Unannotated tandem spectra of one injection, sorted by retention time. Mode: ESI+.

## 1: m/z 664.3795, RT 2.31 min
mz:664.3782 ab:100.00
mz:647.3538 ab:53.40
mz:647.3785 ab:32.89
mz:535.2380 ab:16.93
mz:184.0738 ab:13.84
mz:517.2159 ab:9.41
mz:470.3212 ab:8.66
mz:527.2905 ab:8.15
mz:105.0730 ab:7.43
mz:259.1716 ab:6.66

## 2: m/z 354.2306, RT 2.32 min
mz:295.1942 ab:100.00
mz:354.2318 ab:33.86
mz:313.2082 ab:20.50
mz:103.0751 ab:6.86
mz:337.2991 ab:5.86
mz:175.1294 ab:5.48
mz:163.1431 ab:4.75
mz:195.0326 ab:3.71
mz:336.3317 ab:2.93
mz:331.1955 ab:2.90

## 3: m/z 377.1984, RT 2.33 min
mz:377.1978 ab:100.00
mz:256.9648 ab:27.00
mz:274.9706 ab:11.47
mz:295.1953 ab:9.51
mz:321.0324 ab:4.24
mz:317.1839 ab:2.99
mz:335.1951 ab:2.73
mz:147.0213 ab:2.71
mz:195.0365 ab:2.60
mz:313.2088 ab:2.31

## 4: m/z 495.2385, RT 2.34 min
mz:238.9996 ab:100.00
mz:495.2357 ab:33.33
mz:217.0198 ab:31.98
mz:301.2091 ab:8.78
mz:477.3933 ab:6.05
mz:435.2295 ab:5.78
mz:259.0688 ab:3.68
mz:301.0786 ab:3.43
mz:377.2025 ab:3.07
mz:435.1343 ab:2.48

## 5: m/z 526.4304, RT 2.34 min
mz:526.4276 ab:100.00
mz:184.0737 ab:97.61
mz:185.0766 ab:44.96
mz:327.2023 ab:42.50
mz:186.0786 ab:34.20
mz:508.3666 ab:15.16
mz:509.3914 ab:13.95
mz:133.0854 ab:10.38
mz:89.0598 ab:7.64
mz:406.2031 ab:4.82

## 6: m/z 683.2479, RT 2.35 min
mz:683.2547 ab:100.00
mz:427.0123 ab:83.98
mz:195.0361 ab:37.67
mz:445.0185 ab:9.42
mz:625.3146 ab:8.12
mz:324.9127 ab:5.85
mz:232.9836 ab:5.44
mz:366.9539 ab:4.66
mz:598.2764 ab:3.97
mz:342.9149 ab:3.76

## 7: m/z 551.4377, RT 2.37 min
mz:295.1940 ab:100.00
mz:551.4355 ab:94.53
mz:313.2055 ab:30.25
mz:491.2242 ab:10.00
mz:59.0635 ab:4.84
mz:471.3552 ab:3.41
mz:491.1572 ab:3.03
mz:491.2373 ab:2.88
mz:184.0804 ab:2.60
mz:232.9820 ab:2.30

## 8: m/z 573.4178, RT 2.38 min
mz:453.1849 ab:100.00
mz:195.0353 ab:48.38
mz:471.1996 ab:27.09
mz:317.1794 ab:9.37
mz:513.3074 ab:7.13
mz:513.2050 ab:5.61
mz:555.4438 ab:5.47
mz:513.3203 ab:4.91
mz:541.3947 ab:4.68
mz:116.9682 ab:4.46

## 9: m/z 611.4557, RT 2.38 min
mz:295.1951 ab:100.00
mz:551.4339 ab:90.23
mz:313.2065 ab:29.49
mz:576.4698 ab:26.66
mz:355.2180 ab:9.08
mz:594.4755 ab:8.33
mz:594.5015 ab:7.91
mz:569.4398 ab:6.52
mz:404.3539 ab:6.18
mz:390.3474 ab:6.07

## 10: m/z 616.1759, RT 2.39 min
mz:616.1776 ab:100.00
mz:557.1693 ab:16.21
mz:511.2067 ab:3.75
mz:337.2328 ab:2.06
mz:498.1455 ab:1.39
mz:196.0401 ab:1.16
mz:512.2119 ab:1.13
mz:452.2052 ab:1.06
mz:195.0324 ab:1.04
mz:558.2672 ab:0.88

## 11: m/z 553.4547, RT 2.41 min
mz:553.4551 ab:100.00
mz:59.0633 ab:20.73
mz:195.0351 ab:12.62
mz:456.1466 ab:7.24
mz:512.2107 ab:5.11
mz:495.2236 ab:5.03
mz:411.1635 ab:4.58
mz:389.1360 ab:4.46
mz:536.4258 ab:3.92
mz:493.2180 ab:3.76

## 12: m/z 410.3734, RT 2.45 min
mz:410.3728 ab:100.00
mz:149.0230 ab:60.74
mz:59.0622 ab:58.89
mz:393.2305 ab:21.95
mz:393.3245 ab:13.83
mz:261.1522 ab:8.33
mz:167.0379 ab:7.18
mz:279.1576 ab:3.97
mz:328.2233 ab:3.85
mz:113.1367 ab:3.38

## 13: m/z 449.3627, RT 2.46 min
mz:449.3677 ab:100.00
mz:431.3453 ab:47.66
mz:195.0363 ab:41.92
mz:403.3594 ab:35.30
mz:413.3374 ab:31.40
mz:59.0620 ab:30.32
mz:391.3695 ab:28.86
mz:403.3783 ab:20.67
mz:255.0025 ab:16.43
mz:116.9685 ab:12.99

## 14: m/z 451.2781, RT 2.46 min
mz:451.2834 ab:100.00
mz:59.0618 ab:55.47
mz:390.9712 ab:23.49
mz:415.3470 ab:12.71
mz:434.2287 ab:12.38
mz:100.1153 ab:10.99
mz:352.3206 ab:8.36
mz:433.1896 ab:7.42
mz:352.3127 ab:7.24
mz:433.3681 ab:5.56

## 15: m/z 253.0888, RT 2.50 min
mz:195.0361 ab:100.00
mz:116.9680 ab:62.45
mz:59.0625 ab:41.36
mz:253.0892 ab:11.45
mz:134.9787 ab:5.40
mz:88.9371 ab:2.65
mz:114.9523 ab:2.23

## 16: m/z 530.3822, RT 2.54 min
mz:530.3762 ab:100.00
mz:471.3055 ab:43.41
mz:341.3039 ab:6.48
mz:184.0732 ab:6.23
mz:104.1057 ab:6.02
mz:161.0175 ab:3.76
mz:427.2769 ab:3.71
mz:336.2261 ab:2.93
mz:506.3616 ab:2.02
mz:86.0974 ab:1.80

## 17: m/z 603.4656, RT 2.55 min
mz:603.4628 ab:100.00
mz:321.2102 ab:99.07
mz:339.2196 ab:21.39

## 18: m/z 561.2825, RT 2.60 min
mz:561.2864 ab:100.00
mz:59.0621 ab:11.74
mz:479.2006 ab:6.34
mz:441.1578 ab:3.11
mz:501.2737 ab:2.65
mz:195.0341 ab:1.56
mz:543.4007 ab:1.54
mz:501.1813 ab:1.18
mz:321.2399 ab:0.94
mz:321.2056 ab:0.94

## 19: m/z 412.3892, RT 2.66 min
mz:412.3915 ab:100.00
mz:59.0630 ab:69.38
mz:217.0184 ab:15.72
mz:218.0202 ab:13.90
mz:232.9830 ab:12.98
mz:293.0061 ab:12.01
mz:352.3248 ab:9.32
mz:352.0412 ab:7.92
mz:250.9921 ab:4.79
mz:100.1114 ab:3.54

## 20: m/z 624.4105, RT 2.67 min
mz:624.4135 ab:100.00
mz:562.3160 ab:71.97
mz:59.0624 ab:27.64
mz:506.3040 ab:26.10
mz:447.2304 ab:19.63
mz:571.4810 ab:16.64
mz:504.2546 ab:10.42
mz:589.4923 ab:9.39
mz:564.1947 ab:9.19
mz:184.0711 ab:9.18

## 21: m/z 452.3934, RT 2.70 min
mz:435.3688 ab:100.00
mz:452.3994 ab:97.80
mz:239.1474 ab:56.30
mz:133.0885 ab:14.32
mz:89.0629 ab:7.79
mz:399.3165 ab:6.05
mz:177.1162 ab:5.64
mz:392.2924 ab:4.80
mz:221.1416 ab:4.50
mz:417.3385 ab:3.71

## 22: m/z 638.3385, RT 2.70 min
mz:582.2463 ab:100.00
mz:526.1843 ab:25.39
mz:581.2431 ab:16.22
mz:525.1812 ab:8.57
mz:337.0234 ab:7.17
mz:393.0855 ab:5.98
mz:394.0920 ab:5.25
mz:470.1239 ab:5.02
mz:621.3123 ab:4.34
mz:338.0285 ab:3.67

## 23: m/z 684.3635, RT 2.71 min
mz:684.3713 ab:100.00
mz:643.3143 ab:17.31
mz:639.3098 ab:16.21
mz:661.3165 ab:11.04
mz:583.2328 ab:7.67
mz:582.2529 ab:5.18
mz:639.3383 ab:3.26
mz:429.1017 ab:3.11
mz:555.2910 ab:2.28
mz:638.3199 ab:1.63

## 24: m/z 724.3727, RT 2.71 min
mz:724.3735 ab:100.00
mz:88.0771 ab:10.23
mz:637.3126 ab:7.24
mz:694.7957 ab:4.70
mz:686.3020 ab:4.09
mz:722.0242 ab:1.74
mz:664.3553 ab:1.67
mz:581.2163 ab:1.56
mz:454.4698 ab:1.04
mz:441.9772 ab:1.02

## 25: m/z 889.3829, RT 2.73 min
mz:253.0891 ab:100.00
mz:195.0366 ab:28.98
mz:889.3878 ab:28.76
mz:695.3602 ab:26.88
mz:59.0622 ab:7.98

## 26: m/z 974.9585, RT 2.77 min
mz:637.3062 ab:100.00
mz:659.2858 ab:78.17
mz:974.9592 ab:58.59
mz:581.2440 ab:17.87
mz:654.3279 ab:17.66
mz:638.3075 ab:8.89
mz:639.3115 ab:5.33
mz:640.3124 ab:4.48
mz:966.4385 ab:4.45
mz:525.1848 ab:2.46

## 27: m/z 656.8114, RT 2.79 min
mz:639.3112 ab:100.00
mz:637.3034 ab:49.68
mz:583.2487 ab:38.67
mz:581.2418 ab:16.78
mz:640.3171 ab:11.92
mz:656.8114 ab:11.09
mz:582.2484 ab:10.14
mz:527.1840 ab:8.83
mz:654.3345 ab:7.13
mz:584.2524 ab:4.37

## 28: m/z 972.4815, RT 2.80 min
mz:637.3053 ab:100.00
mz:654.3333 ab:24.39
mz:972.4850 ab:19.68
mz:581.2450 ab:12.17
mz:525.1832 ab:2.45

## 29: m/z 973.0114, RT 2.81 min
mz:637.3070 ab:100.00
mz:638.3080 ab:40.41
mz:581.2367 ab:18.09
mz:654.3278 ab:15.60
mz:655.3440 ab:11.08
mz:654.3630 ab:2.42
mz:582.2328 ab:2.09

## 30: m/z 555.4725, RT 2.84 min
mz:555.4718 ab:100.00
mz:372.1016 ab:32.84
mz:355.0736 ab:20.37
mz:356.0716 ab:19.64
mz:59.0626 ab:17.30
mz:371.0992 ab:12.74
mz:282.0574 ab:8.40
mz:224.0664 ab:7.00
mz:223.0632 ab:6.87
mz:266.9996 ab:6.72

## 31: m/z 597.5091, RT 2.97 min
mz:562.4876 ab:100.00
mz:579.4853 ab:41.03
mz:281.2463 ab:32.05
mz:544.4785 ab:25.24
mz:317.2687 ab:22.57
mz:597.5154 ab:20.84
mz:561.4960 ab:13.72
mz:526.4728 ab:12.29
mz:59.0631 ab:11.84
mz:263.2357 ab:10.81

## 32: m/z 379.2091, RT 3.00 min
mz:149.0247 ab:100.00
mz:214.9529 ab:87.24
mz:258.9644 ab:29.38
mz:256.9632 ab:20.78
mz:232.9692 ab:17.99
mz:172.9500 ab:15.49
mz:257.0051 ab:14.17
mz:275.0067 ab:12.70
mz:274.9716 ab:11.73
mz:258.9377 ab:11.38

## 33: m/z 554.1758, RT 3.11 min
mz:371.1006 ab:100.00
mz:355.0721 ab:65.53
mz:223.0633 ab:27.66
mz:554.1738 ab:22.94
mz:281.0525 ab:22.71
mz:267.0015 ab:22.23
mz:537.1530 ab:10.23
mz:207.0333 ab:10.03
mz:297.0820 ab:7.37
mz:519.1431 ab:4.87

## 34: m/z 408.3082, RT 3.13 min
mz:250.1771 ab:100.00
mz:408.3068 ab:78.37
mz:221.1752 ab:64.94
mz:266.1719 ab:34.96
mz:362.3026 ab:21.22
mz:406.2951 ab:20.83
mz:81.0194 ab:11.08
mz:206.1517 ab:10.42
mz:195.1236 ab:9.64
mz:391.3433 ab:8.68

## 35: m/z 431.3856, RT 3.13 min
mz:431.3833 ab:100.00
mz:237.0831 ab:92.68
mz:195.0362 ab:60.06
mz:244.1902 ab:15.61
mz:116.9680 ab:12.96
mz:228.1953 ab:11.29
mz:209.1672 ab:8.20
mz:173.1338 ab:7.64
mz:413.3466 ab:5.50
mz:198.1795 ab:4.90

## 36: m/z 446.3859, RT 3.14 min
mz:446.3846 ab:100.00
mz:59.0629 ab:52.93
mz:411.3050 ab:19.06
mz:60.0661 ab:8.50
mz:349.2856 ab:5.40
mz:327.2275 ab:5.23
mz:60.0603 ab:4.11
mz:342.0206 ab:4.01

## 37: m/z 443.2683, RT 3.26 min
mz:323.2260 ab:100.00
mz:443.2664 ab:56.15
mz:309.2104 ab:40.23
mz:383.2483 ab:32.71
mz:341.2367 ab:26.37
mz:324.2297 ab:6.23
mz:327.2209 ab:6.17
mz:401.2593 ab:5.69
mz:342.2343 ab:2.93
mz:322.2001 ab:2.75

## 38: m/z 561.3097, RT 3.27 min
mz:217.0177 ab:100.00
mz:561.3099 ab:32.98
mz:367.2807 ab:11.77

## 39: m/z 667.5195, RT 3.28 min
mz:667.5147 ab:100.00
mz:323.2253 ab:35.16
mz:607.4968 ab:31.05
mz:309.2104 ab:17.57
mz:341.2367 ab:7.43
mz:383.2478 ab:7.15
mz:327.2213 ab:3.87
mz:625.5026 ab:1.74
mz:649.5015 ab:1.10
mz:473.3662 ab:1.07

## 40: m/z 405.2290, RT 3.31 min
mz:405.2308 ab:100.00
mz:323.2202 ab:14.04
mz:345.2280 ab:8.46
mz:195.0376 ab:7.53
mz:195.0282 ab:4.09
mz:323.2364 ab:3.51
mz:341.2458 ab:2.40
mz:327.2893 ab:2.35
mz:59.0609 ab:1.00
mz:59.0674 ab:1.00

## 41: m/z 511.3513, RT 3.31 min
mz:511.3526 ab:100.00
mz:59.0626 ab:26.05
mz:493.3636 ab:9.25
mz:390.9722 ab:8.23
mz:217.0198 ab:4.60
mz:184.0716 ab:4.24
mz:408.9748 ab:4.21
mz:316.1713 ab:3.70
mz:328.2871 ab:1.89

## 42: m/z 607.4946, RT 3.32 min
mz:323.2244 ab:100.00
mz:607.4967 ab:77.44
mz:341.2384 ab:30.81
mz:547.2463 ab:14.40
mz:413.2656 ab:8.34
mz:443.1842 ab:3.84
mz:563.2509 ab:3.25
mz:547.2780 ab:3.20
mz:487.2181 ab:3.02
mz:217.0159 ab:2.69

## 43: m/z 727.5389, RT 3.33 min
mz:667.5186 ab:100.00
mz:443.2708 ab:21.36
mz:607.4980 ab:20.62
mz:323.2264 ab:17.87
mz:309.2121 ab:15.03
mz:383.2495 ab:9.44
mz:685.5342 ab:5.45
mz:327.2220 ab:5.22
mz:341.2406 ab:4.93
mz:668.5255 ab:3.92

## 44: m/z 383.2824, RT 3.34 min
mz:323.2271 ab:100.00
mz:341.2346 ab:21.14
mz:324.2289 ab:3.05
mz:309.2085 ab:3.00

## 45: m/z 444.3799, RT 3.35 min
mz:444.3782 ab:100.00
mz:59.0626 ab:67.92
mz:324.2300 ab:9.67
mz:310.2136 ab:3.68
mz:384.2505 ab:2.89
mz:323.2241 ab:2.69
mz:100.1133 ab:2.16
mz:342.2379 ab:1.44

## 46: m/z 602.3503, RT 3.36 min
mz:602.3526 ab:100.00
mz:217.0175 ab:21.85
mz:408.3089 ab:20.84
mz:221.1765 ab:13.89
mz:250.1763 ab:13.22
mz:384.1904 ab:6.36
mz:266.1748 ab:6.26
mz:362.3037 ab:5.51
mz:482.2189 ab:2.91
mz:219.1748 ab:2.52

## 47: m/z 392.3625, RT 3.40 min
mz:59.0623 ab:100.00
mz:392.3656 ab:74.41
mz:149.0235 ab:48.90
mz:150.0272 ab:27.32
mz:351.3144 ab:17.44
mz:234.2047 ab:16.56
mz:375.2243 ab:8.39
mz:196.0419 ab:6.06
mz:289.9550 ab:4.43
mz:271.9306 ab:4.28

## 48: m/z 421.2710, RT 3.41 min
mz:169.0256 ab:100.00
mz:421.2739 ab:92.77
mz:112.9997 ab:19.59
mz:326.0499 ab:12.40
mz:257.0009 ab:12.26
mz:195.0387 ab:7.53
mz:313.9995 ab:4.62
mz:300.9859 ab:4.52
mz:256.9618 ab:3.34
mz:253.2507 ab:3.32

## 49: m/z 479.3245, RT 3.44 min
mz:479.3234 ab:100.00
mz:59.0630 ab:58.59
mz:461.3806 ab:5.37
mz:195.0369 ab:3.42
mz:443.3495 ab:1.82
mz:433.3946 ab:1.80
mz:462.3375 ab:1.65
mz:323.2240 ab:1.56
mz:314.9983 ab:1.54
mz:196.0448 ab:1.35

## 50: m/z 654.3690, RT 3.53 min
mz:637.3387 ab:100.00
mz:654.3668 ab:12.81
mz:581.2752 ab:11.46
mz:353.1877 ab:6.57
mz:581.2380 ab:3.14
mz:525.2158 ab:2.47

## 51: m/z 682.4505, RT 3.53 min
mz:682.4496 ab:100.00
mz:637.3364 ab:51.56
mz:59.0622 ab:10.75
mz:353.1925 ab:8.39
mz:665.3666 ab:6.64
mz:119.0839 ab:6.56
mz:600.3987 ab:5.05
mz:581.2674 ab:4.97
mz:637.3702 ab:4.12
mz:665.3538 ab:3.99

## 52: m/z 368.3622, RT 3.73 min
mz:59.0625 ab:100.00
mz:368.3657 ab:33.76
mz:351.2227 ab:6.63
mz:149.0229 ab:5.13
mz:333.2086 ab:4.64
mz:307.9775 ab:3.79
mz:333.2741 ab:3.23
mz:351.2501 ab:2.28

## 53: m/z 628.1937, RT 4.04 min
mz:371.1014 ab:100.00
mz:355.0707 ab:87.35
mz:628.1951 ab:53.66
mz:445.1190 ab:28.78
mz:223.0639 ab:24.28
mz:267.0000 ab:15.32
mz:281.0521 ab:14.78
mz:341.0174 ab:14.76
mz:429.0904 ab:12.15
mz:297.0837 ab:7.48

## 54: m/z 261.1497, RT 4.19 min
mz:98.9748 ab:100.00
mz:158.9960 ab:70.76
mz:99.9785 ab:65.47
mz:141.0059 ab:55.53
mz:244.1518 ab:29.22
mz:180.9829 ab:25.17
mz:160.0016 ab:23.67
mz:160.0347 ab:17.75
mz:140.9599 ab:11.11
mz:55.0547 ab:10.41

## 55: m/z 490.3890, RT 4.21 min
mz:490.3836 ab:100.00
mz:100.1119 ab:65.77
mz:391.2821 ab:17.55
mz:196.0408 ab:3.82
mz:83.0835 ab:2.90
mz:395.2371 ab:2.71
mz:55.0588 ab:2.53
mz:149.0220 ab:2.50

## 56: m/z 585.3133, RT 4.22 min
mz:195.0348 ab:100.00
mz:585.3167 ab:16.56
mz:116.9692 ab:7.86

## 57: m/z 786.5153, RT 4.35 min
mz:786.5183 ab:100.00
mz:184.0731 ab:13.27
mz:59.0627 ab:6.57
mz:783.9863 ab:0.75
mz:724.3900 ab:0.72
mz:784.0701 ab:0.59
mz:185.0754 ab:0.55

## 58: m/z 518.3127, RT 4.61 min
mz:518.3133 ab:100.00
mz:360.3186 ab:79.74
mz:180.9786 ab:15.09
mz:416.2841 ab:3.32
mz:474.2419 ab:1.77
mz:458.3097 ab:1.74

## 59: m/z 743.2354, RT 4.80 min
mz:743.2435 ab:100.00
mz:122.0808 ab:24.66
mz:683.5504 ab:14.79
mz:59.0629 ab:12.79
mz:643.2847 ab:11.04
mz:661.2716 ab:7.84
mz:699.2690 ab:7.77
mz:184.0743 ab:5.91
mz:123.0822 ab:5.31
mz:123.0911 ab:5.07

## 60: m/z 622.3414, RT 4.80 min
mz:510.1880 ab:100.00
mz:566.2508 ab:74.83
mz:509.1840 ab:38.28
mz:454.1257 ab:32.78
mz:223.0518 ab:18.76
mz:336.1811 ab:17.14
mz:279.1146 ab:16.16
mz:453.1212 ab:14.61
mz:565.2479 ab:13.76
mz:280.1174 ab:13.42

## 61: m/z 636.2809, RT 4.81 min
mz:510.1829 ab:100.00
mz:622.2996 ab:78.71
mz:454.1152 ab:62.45
mz:622.3377 ab:56.25
mz:271.2130 ab:40.82
mz:621.3242 ab:39.33
mz:453.1195 ab:33.25
mz:434.1420 ab:32.86
mz:397.0441 ab:31.45
mz:279.1155 ab:30.13

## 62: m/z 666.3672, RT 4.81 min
mz:666.3669 ab:100.00
mz:621.3096 ab:93.07
mz:509.1859 ab:10.23
mz:565.2452 ab:8.39
mz:453.1212 ab:3.02
mz:433.1564 ab:2.35
mz:335.1773 ab:1.99

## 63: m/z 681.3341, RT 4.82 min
mz:621.3109 ab:100.00
mz:509.1850 ab:28.69
mz:565.2467 ab:22.83
mz:453.1235 ab:8.42
mz:59.0629 ab:7.37
mz:335.1775 ab:5.13
mz:622.3150 ab:4.15
mz:279.1167 ab:3.82
mz:223.0515 ab:3.03
mz:271.2039 ab:3.01

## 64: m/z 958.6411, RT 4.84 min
mz:621.3110 ab:100.00
mz:958.6428 ab:41.26
mz:565.2474 ab:10.17
mz:509.1850 ab:8.59

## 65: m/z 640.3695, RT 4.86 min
mz:623.3145 ab:100.00
mz:511.1911 ab:24.38
mz:567.2531 ab:22.99
mz:510.1878 ab:13.56
mz:566.2495 ab:6.24
mz:455.1289 ab:5.38
mz:622.3118 ab:4.66
mz:454.1251 ab:4.49
mz:336.1802 ab:3.45
mz:337.1832 ab:2.84

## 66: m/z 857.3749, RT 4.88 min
mz:237.0823 ab:100.00
mz:857.3832 ab:52.83
mz:195.0361 ab:20.59
mz:797.4367 ab:3.53

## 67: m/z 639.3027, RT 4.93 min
mz:622.3129 ab:100.00
mz:510.1891 ab:28.61
mz:566.2515 ab:26.61
mz:509.1854 ab:11.79
mz:454.1267 ab:7.17
mz:336.1815 ab:5.01
mz:565.2481 ab:4.96
mz:453.1231 ab:4.55
mz:621.3104 ab:4.49
mz:335.1777 ab:3.89

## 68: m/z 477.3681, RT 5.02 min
mz:477.3699 ab:100.00
mz:59.0632 ab:58.64
mz:417.1572 ab:14.58
mz:460.2812 ab:10.76
mz:335.1762 ab:7.50
mz:279.1136 ab:5.78
mz:361.0936 ab:5.50
mz:195.0345 ab:4.64
mz:416.9871 ab:3.75
mz:223.0533 ab:2.74

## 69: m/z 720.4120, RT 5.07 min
mz:720.4136 ab:100.00
mz:621.3046 ab:12.78
mz:184.0727 ab:12.01
mz:100.1133 ab:11.66
mz:185.0719 ab:4.55
mz:579.5476 ab:4.29
mz:465.3436 ab:3.85
mz:702.5780 ab:2.36
mz:149.0285 ab:2.18
mz:83.0877 ab:2.03

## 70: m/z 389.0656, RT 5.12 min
mz:195.0359 ab:100.00
mz:116.9681 ab:29.54
mz:371.0553 ab:18.75
mz:389.0634 ab:6.34
mz:134.9784 ab:4.75
mz:152.9900 ab:2.03

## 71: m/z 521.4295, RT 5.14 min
mz:521.4236 ab:100.00
mz:59.0634 ab:31.91
mz:504.3139 ab:19.79
mz:195.0380 ab:11.60
mz:463.3365 ab:6.50
mz:445.3818 ab:4.78
mz:295.0525 ab:2.59

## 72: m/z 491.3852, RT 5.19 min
mz:491.3829 ab:100.00
mz:59.0630 ab:64.21
mz:100.1074 ab:4.79
mz:195.0365 ab:4.01
mz:267.0395 ab:3.76
mz:431.7646 ab:3.58
mz:243.0110 ab:1.79

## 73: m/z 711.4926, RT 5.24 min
mz:711.4978 ab:100.00
mz:514.4564 ab:10.85
mz:514.4709 ab:10.60
mz:638.4562 ab:10.12
mz:59.0614 ab:5.09
mz:254.0926 ab:2.13
mz:253.0810 ab:1.59
mz:474.4734 ab:0.73

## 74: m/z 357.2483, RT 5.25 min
mz:357.2514 ab:100.00
mz:348.2455 ab:41.26
mz:162.9474 ab:25.05
mz:236.2378 ab:19.26
mz:264.2710 ab:10.08
mz:222.0203 ab:9.48
mz:180.9576 ab:5.56
mz:240.0364 ab:4.27
mz:239.1376 ab:3.55
mz:118.9229 ab:3.26

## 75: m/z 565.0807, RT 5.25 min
mz:371.0550 ab:100.00
mz:195.0368 ab:23.77
mz:329.0053 ab:12.51
mz:311.0005 ab:5.11
mz:353.0445 ab:3.78
mz:116.9673 ab:3.61
mz:268.9441 ab:2.16

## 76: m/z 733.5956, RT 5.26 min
mz:675.5417 ab:100.00
mz:184.0734 ab:27.08
mz:733.5958 ab:16.15

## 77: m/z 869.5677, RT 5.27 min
mz:675.5419 ab:100.00
mz:869.5657 ab:23.97
mz:184.0736 ab:23.84
mz:697.5286 ab:2.51

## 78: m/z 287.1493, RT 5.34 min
mz:184.1699 ab:100.00
mz:113.0602 ab:88.99
mz:59.0653 ab:48.38
mz:270.2288 ab:25.24
mz:270.2109 ab:22.71
mz:175.0111 ab:18.28
mz:116.9686 ab:18.26
mz:136.0778 ab:16.11
mz:270.2485 ab:15.15
mz:209.1374 ab:13.32

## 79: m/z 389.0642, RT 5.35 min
mz:195.0363 ab:100.00
mz:116.9678 ab:25.00
mz:371.0551 ab:20.13
mz:389.0634 ab:7.28
mz:134.9778 ab:3.41

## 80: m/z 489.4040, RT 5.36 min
mz:489.4059 ab:100.00
mz:237.0795 ab:31.42
mz:59.0622 ab:19.95
mz:195.0353 ab:18.07
mz:431.0984 ab:9.30
mz:295.1439 ab:3.42
mz:116.9671 ab:3.23
mz:431.3452 ab:3.10
mz:431.4296 ab:2.07
mz:217.0151 ab:1.47

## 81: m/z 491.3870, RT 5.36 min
mz:491.3832 ab:100.00
mz:59.0622 ab:45.48
mz:195.0331 ab:9.49
mz:459.3818 ab:5.96
mz:100.1085 ab:2.78
mz:431.2376 ab:1.93

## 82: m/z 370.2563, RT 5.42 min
mz:370.2596 ab:100.00
mz:162.9475 ab:27.56
mz:361.2532 ab:19.36
mz:262.2562 ab:17.81
mz:222.0246 ab:11.83
mz:240.0373 ab:5.21
mz:118.9195 ab:4.38
mz:180.9566 ab:4.25
mz:340.7220 ab:2.82
mz:335.3041 ab:2.24

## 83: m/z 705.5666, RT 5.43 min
mz:705.5660 ab:100.00
mz:184.0722 ab:30.49
mz:186.0768 ab:11.03
mz:185.0757 ab:8.02
mz:125.0045 ab:2.08
mz:187.0742 ab:1.66
mz:187.0864 ab:1.32

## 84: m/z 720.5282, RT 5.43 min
mz:720.5333 ab:100.00
mz:621.3427 ab:12.78
mz:184.0714 ab:8.10
mz:500.4829 ab:8.10
mz:691.0010 ab:7.15
mz:518.4987 ab:4.79
mz:680.4242 ab:3.47
mz:262.2516 ab:2.44
mz:461.7911 ab:2.21
mz:636.4082 ab:1.38

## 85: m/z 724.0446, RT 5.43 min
mz:664.4664 ab:100.00
mz:540.4753 ab:77.68
mz:665.4717 ab:39.74
mz:541.4774 ab:25.36
mz:724.0406 ab:13.02
mz:665.5004 ab:4.53
mz:86.0978 ab:2.33
mz:501.4959 ab:2.12

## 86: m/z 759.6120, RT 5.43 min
mz:701.5573 ab:100.00
mz:184.0729 ab:37.11

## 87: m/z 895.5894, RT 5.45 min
mz:701.5583 ab:100.00
mz:895.5881 ab:20.24
mz:184.0737 ab:18.74

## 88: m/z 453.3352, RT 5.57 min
mz:453.3340 ab:100.00
mz:187.0369 ab:29.69
mz:259.0638 ab:9.30
mz:435.3800 ab:6.60
mz:217.0156 ab:4.31
mz:436.3763 ab:2.76
mz:59.0620 ab:1.72
mz:239.1414 ab:1.56
mz:240.1542 ab:1.26
mz:195.0375 ab:0.80

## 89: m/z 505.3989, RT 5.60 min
mz:59.0623 ab:100.00
mz:505.4000 ab:86.72
mz:445.3694 ab:6.18

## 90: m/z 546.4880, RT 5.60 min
mz:100.1122 ab:100.00
mz:546.4826 ab:82.52
mz:431.3531 ab:11.00
mz:528.3315 ab:9.14
mz:55.0578 ab:2.95

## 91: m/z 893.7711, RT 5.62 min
mz:429.3714 ab:100.00
mz:616.5342 ab:21.41
mz:165.0885 ab:19.34
mz:447.4005 ab:14.18
mz:430.3752 ab:13.98
mz:615.5245 ab:11.96
mz:614.5263 ab:8.31
mz:711.5584 ab:7.92
mz:711.5358 ab:6.62
mz:613.5115 ab:6.05

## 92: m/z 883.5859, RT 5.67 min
mz:689.5582 ab:100.00
mz:883.5905 ab:45.31
mz:184.0732 ab:17.76
mz:711.5472 ab:3.51
mz:821.5129 ab:2.39
mz:776.5334 ab:2.16

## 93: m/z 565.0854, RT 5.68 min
mz:371.0550 ab:100.00
mz:195.0356 ab:23.22
mz:329.0046 ab:11.37
mz:565.0826 ab:9.75
mz:310.9982 ab:4.82
mz:268.9501 ab:3.19
mz:116.9669 ab:3.06
mz:353.0454 ab:2.48

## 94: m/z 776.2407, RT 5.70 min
mz:593.4539 ab:100.00
mz:717.4447 ab:91.02
mz:776.2291 ab:70.39
mz:371.1028 ab:29.69
mz:184.0739 ab:29.07
mz:355.0703 ab:27.18
mz:429.0899 ab:13.96
mz:341.0166 ab:12.86
mz:571.4760 ab:12.82
mz:445.1178 ab:11.97

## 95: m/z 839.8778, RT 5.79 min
mz:781.5610 ab:100.00
mz:579.5237 ab:15.64
mz:184.0724 ab:10.49
mz:780.5417 ab:4.30
mz:822.5761 ab:2.79
mz:754.5332 ab:2.67
mz:752.5452 ab:2.67
mz:185.0786 ab:2.48
mz:754.5146 ab:2.45
mz:807.5150 ab:2.30

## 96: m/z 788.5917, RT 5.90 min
mz:730.5387 ab:100.00
mz:184.0733 ab:21.80
mz:603.5363 ab:9.98

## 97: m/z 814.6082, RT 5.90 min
mz:756.5539 ab:100.00
mz:814.6078 ab:16.99
mz:184.0737 ab:12.99

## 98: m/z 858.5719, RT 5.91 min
mz:858.5713 ab:100.00
mz:800.5771 ab:20.76
mz:184.0751 ab:9.47
mz:800.6166 ab:7.92
mz:664.5389 ab:6.85
mz:725.5465 ab:6.79
mz:761.5241 ab:6.18
mz:664.5118 ab:5.77
mz:703.5677 ab:4.46
mz:59.0612 ab:3.64

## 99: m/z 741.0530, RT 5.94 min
mz:725.5587 ab:100.00
mz:703.5749 ab:76.37
mz:184.0726 ab:66.11
mz:542.4901 ab:25.46
mz:666.4791 ab:22.28
mz:741.0538 ab:15.84
mz:595.4723 ab:8.57
mz:719.4571 ab:8.34
mz:125.0009 ab:5.83
mz:595.4568 ab:5.75

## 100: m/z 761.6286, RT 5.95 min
mz:703.5740 ab:100.00
mz:184.0733 ab:30.30
mz:761.6284 ab:13.11

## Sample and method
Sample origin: Homo sapiens
Method: positive mode QTOF
Material: fasted plasma
Clinical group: bipolar disorder (type I)
Study: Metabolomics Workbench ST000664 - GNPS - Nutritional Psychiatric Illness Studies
